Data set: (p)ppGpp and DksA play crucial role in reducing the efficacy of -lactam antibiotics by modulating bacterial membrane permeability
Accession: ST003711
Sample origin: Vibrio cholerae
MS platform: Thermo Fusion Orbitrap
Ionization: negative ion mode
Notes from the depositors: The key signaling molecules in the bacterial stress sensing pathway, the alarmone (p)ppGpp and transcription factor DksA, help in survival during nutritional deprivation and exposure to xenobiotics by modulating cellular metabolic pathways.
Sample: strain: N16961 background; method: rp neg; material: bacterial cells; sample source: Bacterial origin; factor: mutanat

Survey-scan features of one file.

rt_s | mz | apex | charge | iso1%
285 | 379.9312 | 4.3e3 | - | -
285 | 88.9879 | 4.3e3 | - | -
285 | 240.9028 | 4.2e3 | - | -
285 | 313.8809 | 3.2e3 | - | -
285 | 76.9878 | 2.2e3 | - | -
286 | 306.9377 | 1.5e4 | - | -
286 | 546.0758 | 1.5e4 | - | -
286 | 327.1176 | 1.3e4 | - | -
286 | 587.9965 | 1.2e4 | 2 | 53
286 | 197.8522 | 7.4e3 | - | -
286 | 149.0243 | 6.9e3 | - | -
286 | 174.8289 | 6.2e3 | - | -
286 | 449.0606 | 6.1e3 | - | -
286 | 182.9547 | 4.7e3 | - | -
286 | 365.8887 | 4.6e3 | - | -
286 | 344.9114 | 3.9e3 | - | -
286 | 303.8962 | 3.8e3 | - | -
286 | 269.8380 | 3.5e3 | - | -
288 | 192.9288 | 2.7e4 | - | -
288 | 633.2165 | 1.7e4 | - | -
288 | 261.8134 | 2.8e3 | - | -
290 | 687.1456 | 2.1e4 | - | -
290 | 148.9389 | 4.1e3 | - | -
290 | 504.8644 | 3.4e3 | - | -
290 | 270.9711 | 2.9e3 | - | -
290 | 440.8898 | 2.8e3 | - | -
292 | 472.1035 | 1.9e4 | - | -
292 | 562.5412 | 6.7e3 | - | -
292 | 402.9950 | 3.8e3 | - | -
292 | 176.9602 | 3.3e3 | - | -
292 | 375.8439 | 3.1e3 | - | -
292 | 159.9818 | 3.1e3 | - | -
293 | 327.8594 | 5.8e3 | - | -
293 | 182.9001 | 3.9e3 | - | -
293 | 143.1076 | 3.7e3 | - | -
293 | 249.9051 | 3.3e3 | - | -
293 | 324.9427 | 3.2e3 | - | -
295 | 387.1147 | 6.3e3 | - | -
295 | 223.0200 | 4.5e3 | - | -
295 | 102.9333 | 3.9e3 | - | -
